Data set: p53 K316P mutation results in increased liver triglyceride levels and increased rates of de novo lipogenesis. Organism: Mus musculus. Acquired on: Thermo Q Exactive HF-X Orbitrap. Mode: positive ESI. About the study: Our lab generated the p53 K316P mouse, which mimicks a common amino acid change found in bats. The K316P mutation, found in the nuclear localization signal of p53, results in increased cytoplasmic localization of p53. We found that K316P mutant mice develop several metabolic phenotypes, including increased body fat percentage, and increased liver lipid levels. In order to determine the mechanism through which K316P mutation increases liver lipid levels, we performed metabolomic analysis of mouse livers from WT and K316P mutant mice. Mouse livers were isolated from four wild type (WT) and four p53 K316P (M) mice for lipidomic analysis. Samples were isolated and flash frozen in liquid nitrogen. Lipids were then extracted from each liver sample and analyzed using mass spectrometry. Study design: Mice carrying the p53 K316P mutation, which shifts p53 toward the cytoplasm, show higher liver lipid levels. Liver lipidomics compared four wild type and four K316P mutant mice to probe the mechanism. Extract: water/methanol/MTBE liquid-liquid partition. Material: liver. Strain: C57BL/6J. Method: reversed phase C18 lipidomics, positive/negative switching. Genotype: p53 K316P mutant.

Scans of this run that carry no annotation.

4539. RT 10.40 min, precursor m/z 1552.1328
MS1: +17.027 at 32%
**s (> 50 %)** 184.0735
**w (≤ 10 %)** 760.5841, 125.0001

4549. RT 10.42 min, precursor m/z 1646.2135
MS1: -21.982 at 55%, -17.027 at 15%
**s (> 50 %)** 184.0737
**w (≤ 10 %)** 836.6176, 810.6008, 125.0002

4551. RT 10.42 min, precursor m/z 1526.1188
**s (> 50 %)** 184.0737
**w (≤ 10 %)** 734.5715, 125.0003

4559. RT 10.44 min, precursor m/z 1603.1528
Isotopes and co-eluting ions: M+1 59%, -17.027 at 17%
**s (> 50 %)** 184.0734
**w (≤ 10 %)** 811.6063, 810.6010, 185.0769, 125.0000

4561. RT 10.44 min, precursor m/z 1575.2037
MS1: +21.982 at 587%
**s (> 50 %)** 184.0734
**m (10–50 %)** 186.0779, 185.0768
**w (≤ 10 %)** 125.0000

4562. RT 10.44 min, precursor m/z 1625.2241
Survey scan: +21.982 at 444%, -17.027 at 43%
**s (> 50 %)** 184.0734
**m (10–50 %)** 186.0778, 185.0769
**w (≤ 10 %)** 813.6115, 812.6072, 650.5198, 649.5168, 125.0000

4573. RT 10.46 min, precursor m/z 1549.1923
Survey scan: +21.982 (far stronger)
**s (> 50 %)** 184.0734
**m (10–50 %)** 185.0769
**w (≤ 10 %)** 186.0778, 125.0000

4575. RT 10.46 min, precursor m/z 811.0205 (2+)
**s (> 50 %)** 184.0734
**w (≤ 10 %)** 125.0000

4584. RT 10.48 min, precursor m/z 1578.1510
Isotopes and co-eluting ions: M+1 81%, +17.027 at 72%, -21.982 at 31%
**s (> 50 %)** 184.0734
**w (≤ 10 %)** 810.6041, 786.6008, 125.0000

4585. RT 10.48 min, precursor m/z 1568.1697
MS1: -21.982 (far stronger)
**s (> 50 %)** 184.0735
**w (≤ 10 %)** 810.5992, 758.5640, 198.0890, 124.9999

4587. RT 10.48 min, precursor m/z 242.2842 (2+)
**s (> 50 %)** 242.2843
**w (≤ 10 %)** 186.2217, 184.2060, 142.1591

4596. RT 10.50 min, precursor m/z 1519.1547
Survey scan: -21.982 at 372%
**s (> 50 %)** 184.0737
**w (≤ 10 %)** 760.5866, 185.0771, 125.0002

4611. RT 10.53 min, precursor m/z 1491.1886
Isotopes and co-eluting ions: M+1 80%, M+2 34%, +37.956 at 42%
**s (> 50 %)** 184.0736
**w (≤ 10 %)** 760.5853, 125.0002

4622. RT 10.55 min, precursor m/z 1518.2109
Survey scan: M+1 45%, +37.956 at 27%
**s (> 50 %)** 184.0735
**w (≤ 10 %)** 185.0770, 125.0001

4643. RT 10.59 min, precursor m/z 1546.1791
**s (> 50 %)** 184.0733
**w (≤ 10 %)** 786.6008, 760.5850, 125.0000

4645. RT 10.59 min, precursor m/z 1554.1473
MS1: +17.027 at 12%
**s (> 50 %)** 184.0734
**w (≤ 10 %)** 786.6008, 125.0000

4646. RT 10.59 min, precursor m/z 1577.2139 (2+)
**s (> 50 %)** 184.0734
**m (10–50 %)** 186.0779, 185.0769
**w (≤ 10 %)** 789.6091, 788.6076, 787.6031, 187.0812, 125.0001

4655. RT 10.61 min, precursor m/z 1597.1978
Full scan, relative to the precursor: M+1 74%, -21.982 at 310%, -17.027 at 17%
**s (> 50 %)** 184.0734
**w (≤ 10 %)** 811.6019, 810.6016, 786.6027, 185.0769, 125.0000

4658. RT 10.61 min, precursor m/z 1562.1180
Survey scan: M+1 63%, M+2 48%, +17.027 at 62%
**s (> 50 %)** 653.5504, 627.5353
**m (10–50 %)** 367.3213, 341.3053, 184.0735
**w (≤ 10 %)** 652.5343, 651.5333, 628.5374, 330.2779, 203.1800, 133.1017, 121.1012, 119.0858, 109.1013

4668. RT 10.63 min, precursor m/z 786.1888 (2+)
**s (> 50 %)** 184.0736
**w (≤ 10 %)** 125.0001

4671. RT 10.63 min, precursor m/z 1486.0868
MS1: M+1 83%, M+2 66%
**s (> 50 %)** 627.5356, 577.5198
**m (10–50 %)** 341.3055
**w (≤ 10 %)** 395.3159, 330.2795, 265.2518, 239.2369, 203.1794, 133.1012, 123.1169, 121.1012, 119.0857, 109.1017, 105.0700

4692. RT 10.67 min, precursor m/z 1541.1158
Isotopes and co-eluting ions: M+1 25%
**s (> 50 %)** 630.5453, 629.5422, 628.5389
**m (10–50 %)** 631.5482, 627.5357, 344.3145, 343.3117, 342.3089, 341.3054
**w (≤ 10 %)** 203.1803, 184.0735, 133.1016, 119.0860, 109.1014

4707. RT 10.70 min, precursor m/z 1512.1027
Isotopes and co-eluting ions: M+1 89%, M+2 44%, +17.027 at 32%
**s (> 50 %)** 627.5349, 603.5349
**m (10–50 %)** 341.3047
**w (≤ 10 %)** 339.2901, 265.2523, 203.1788, 135.1168, 133.1008, 123.1170, 121.1012, 119.0854, 111.1168, 109.1013, 105.0698

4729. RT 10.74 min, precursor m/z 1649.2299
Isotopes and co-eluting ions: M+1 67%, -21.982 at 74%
**s (> 50 %)** 184.0734
**w (≤ 10 %)** 836.6159, 812.6160, 185.0769, 125.0000

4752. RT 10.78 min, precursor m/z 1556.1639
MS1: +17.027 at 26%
**s (> 50 %)** 184.0734
**w (≤ 10 %)** 812.6174, 125.0000

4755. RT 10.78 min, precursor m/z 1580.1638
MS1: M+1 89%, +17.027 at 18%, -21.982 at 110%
**s (> 50 %)** 184.0734
**w (≤ 10 %)** 812.6172, 125.0001

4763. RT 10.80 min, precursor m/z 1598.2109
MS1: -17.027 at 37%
**s (> 50 %)** 184.0734
**w (≤ 10 %)** 812.6190, 786.6013, 125.0001

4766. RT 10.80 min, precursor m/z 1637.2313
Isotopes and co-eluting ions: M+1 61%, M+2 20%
**s (> 50 %)** 184.0734
**w (≤ 10 %)** 825.6177, 824.6161, 813.6210, 812.6178, 185.0769, 125.0000

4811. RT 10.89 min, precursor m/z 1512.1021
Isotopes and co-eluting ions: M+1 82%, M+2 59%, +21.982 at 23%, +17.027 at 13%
**s (> 50 %)** 627.5345, 603.5350
**m (10–50 %)** 341.3049, 184.0728
**w (≤ 10 %)** 768.5800, 709.5126, 330.2781, 267.2669, 263.2372, 203.1788, 133.1012, 123.1166, 109.1013, 105.0703

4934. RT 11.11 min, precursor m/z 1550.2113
**s (> 50 %)** 184.0734
**w (≤ 10 %)** 788.6177, 762.6002, 125.0001

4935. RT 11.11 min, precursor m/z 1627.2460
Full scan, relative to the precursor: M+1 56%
**s (> 50 %)** 184.0736
**w (≤ 10 %)** 839.6343, 838.6348, 789.6194, 788.6190, 185.0771, 125.0001

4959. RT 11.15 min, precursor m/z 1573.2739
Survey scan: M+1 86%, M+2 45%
**s (> 50 %)** 184.0733
**w (≤ 10 %)** 788.6164, 146.9817, 125.0000

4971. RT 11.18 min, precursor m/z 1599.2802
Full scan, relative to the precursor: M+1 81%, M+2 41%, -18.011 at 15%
**s (> 50 %)** 184.0733
**w (≤ 10 %)** 811.5979, 810.5984, 788.6191, 752.5262, 751.5252, 628.5367, 627.5334, 198.0893, 146.9818, 125.0000

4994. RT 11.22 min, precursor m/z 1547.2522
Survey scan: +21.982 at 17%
**s (> 50 %)** 184.0736
**w (≤ 10 %)** 788.6174, 125.0002

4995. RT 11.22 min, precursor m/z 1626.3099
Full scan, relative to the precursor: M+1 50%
**s (> 50 %)** 184.0737
**w (≤ 10 %)** 185.0773, 125.0002

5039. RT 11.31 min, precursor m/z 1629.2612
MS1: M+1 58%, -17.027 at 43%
**s (> 50 %)** 184.0734
**w (≤ 10 %)** 815.6346, 814.6310, 185.0769, 125.0000

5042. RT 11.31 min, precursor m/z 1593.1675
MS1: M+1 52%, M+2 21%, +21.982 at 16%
**s (> 50 %)** 656.5694, 655.5662, 369.3365
**m (10–50 %)** 370.3401, 184.0734
**w (≤ 10 %)** 423.3476, 330.2787, 269.2268, 203.1799, 133.1012, 131.0855, 123.1171, 121.1013, 119.0859

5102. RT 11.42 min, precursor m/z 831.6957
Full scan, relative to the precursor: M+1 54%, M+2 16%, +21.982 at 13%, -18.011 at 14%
**s (> 50 %)** 184.0734
**w (≤ 10 %)** 124.9998, 86.0970

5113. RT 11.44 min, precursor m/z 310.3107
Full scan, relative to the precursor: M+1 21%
**s (> 50 %)** 310.3097
**w (≤ 10 %)** 214.8748

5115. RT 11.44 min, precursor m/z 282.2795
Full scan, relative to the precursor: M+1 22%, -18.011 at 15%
**s (> 50 %)** 282.2785

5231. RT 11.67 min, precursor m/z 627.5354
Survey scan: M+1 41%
**s (> 50 %)** 627.5439, 341.3055, 95.0861, 81.0706, 57.0707
**m (10–50 %)** 119.0860, 109.1017, 105.0704, 93.0705, 91.0548, 85.1019, 83.0863, 71.0863, 67.0550

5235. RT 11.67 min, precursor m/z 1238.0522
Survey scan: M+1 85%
**s (> 50 %)** 643.5281, 617.5128
**w (≤ 10 %)** 361.2704, 339.2892, 302.1596

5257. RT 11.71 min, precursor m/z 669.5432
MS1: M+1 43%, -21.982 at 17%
**s (> 50 %)** 669.5425
**w (≤ 10 %)** 618.1301, 498.7805, 359.2572, 303.2304, 191.9199, 60.9921

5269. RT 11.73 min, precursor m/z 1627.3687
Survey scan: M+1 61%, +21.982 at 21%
**s (> 50 %)** 184.0734
**w (≤ 10 %)** 185.0770, 125.0000

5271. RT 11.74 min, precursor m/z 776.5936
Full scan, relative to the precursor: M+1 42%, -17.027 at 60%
**s (> 50 %)** 652.6006
**m (10–50 %)** 776.5926, 146.9818
**w (≤ 10 %)** 612.6110, 184.0733

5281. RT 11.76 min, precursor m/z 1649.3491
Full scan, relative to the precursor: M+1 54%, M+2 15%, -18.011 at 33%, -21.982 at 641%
**s (> 50 %)** 777.5964, 776.5929, 653.6038, 652.6003
**m (10–50 %)** 836.6696, 835.6657, 146.9818
**w (≤ 10 %)** 837.6730, 778.6026, 654.6061, 613.6077, 612.6104, 198.0893, 184.0735

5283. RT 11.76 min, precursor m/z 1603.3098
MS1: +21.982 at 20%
**s (> 50 %)** 184.0736
**w (≤ 10 %)** 790.6339, 185.0773, 125.0002

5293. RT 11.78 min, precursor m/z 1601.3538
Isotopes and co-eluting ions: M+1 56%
**s (> 50 %)** 184.0733
**w (≤ 10 %)** 185.0768, 125.0000

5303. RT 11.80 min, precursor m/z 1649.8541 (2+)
**s (> 50 %)** 836.6698, 835.6666, 777.5962, 776.5932, 653.6038, 652.6006
**m (10–50 %)** 837.6738, 654.6060
**w (≤ 10 %)** 778.5985, 613.6121, 612.6096

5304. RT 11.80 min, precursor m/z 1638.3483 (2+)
**s (> 50 %)** 1638.3302, 1232.0125, 1231.5137, 851.6411, 836.6707, 835.6669, 825.6265, 792.5681, 777.5947, 776.5922, 766.5503, 653.6035, 652.6003
**m (10–50 %)** 837.6736

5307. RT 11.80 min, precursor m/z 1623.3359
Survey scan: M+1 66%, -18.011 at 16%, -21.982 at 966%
**s (> 50 %)** 835.6675, 809.6511, 777.5967, 776.5931, 751.5809, 750.5770, 653.6038, 652.6006, 627.5889, 626.5853, 184.0734
**m (10–50 %)** 836.6696, 810.6561, 146.9818

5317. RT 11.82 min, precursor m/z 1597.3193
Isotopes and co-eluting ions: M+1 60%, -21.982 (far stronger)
**s (> 50 %)** 809.6511, 751.5812, 750.5773, 627.5884, 626.5849
**m (10–50 %)** 810.6541, 184.0734, 146.9820
**w (≤ 10 %)** 586.5952, 214.7719, 214.7494, 198.0887

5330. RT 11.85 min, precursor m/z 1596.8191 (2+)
**s (> 50 %)** 809.6508, 750.5770, 626.5847
**m (10–50 %)** 810.6544, 751.5798, 627.5880
**w (≤ 10 %)** 586.5906

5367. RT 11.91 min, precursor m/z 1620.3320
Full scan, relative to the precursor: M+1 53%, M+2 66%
**s (> 50 %)** 751.5806, 750.5771, 627.5880, 626.5846
**m (10–50 %)** 810.6534, 809.6512, 264.2692, 184.0735, 146.9818
**w (≤ 10 %)** 835.6698, 652.5994, 630.6143, 587.5948, 586.5919

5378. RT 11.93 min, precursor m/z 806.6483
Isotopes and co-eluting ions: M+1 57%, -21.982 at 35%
**s (> 50 %)** 806.6482
**m (10–50 %)** 184.0733
**w (≤ 10 %)** 644.5959, 626.5818, 146.9814, 125.0001, 86.0970

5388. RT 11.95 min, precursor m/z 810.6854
**s (> 50 %)** 627.5903, 184.0735
**m (10–50 %)** 751.5813, 264.2689, 146.9819, 86.0969
**w (≤ 10 %)** 750.5756, 630.6224, 626.5851, 612.6065, 282.2796, 252.2692, 87.1005, 60.9921

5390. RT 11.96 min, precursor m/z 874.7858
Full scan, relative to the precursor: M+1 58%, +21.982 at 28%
**s (> 50 %)** 806.6567, 601.5166, 577.5166, 575.5016, 302.1631, 184.0731, 109.1014
**m (10–50 %)** 618.9876, 487.3132, 95.0859, 81.0707, 67.0549, 60.9932

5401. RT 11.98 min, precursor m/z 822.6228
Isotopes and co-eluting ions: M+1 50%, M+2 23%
**s (> 50 %)** 822.6212
**m (10–50 %)** 184.0733
**w (≤ 10 %)** 782.0300, 562.7902, 530.9814, 302.1523, 97.0622, 73.0199, 61.0001, 60.9966

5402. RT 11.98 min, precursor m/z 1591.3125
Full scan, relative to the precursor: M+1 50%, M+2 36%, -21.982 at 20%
**s (> 50 %)** 807.6514, 806.6487
**w (≤ 10 %)** 214.8818

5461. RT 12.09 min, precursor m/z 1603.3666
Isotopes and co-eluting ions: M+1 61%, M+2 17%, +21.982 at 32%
**s (> 50 %)** 184.0734
**w (≤ 10 %)** 185.0770, 125.0001
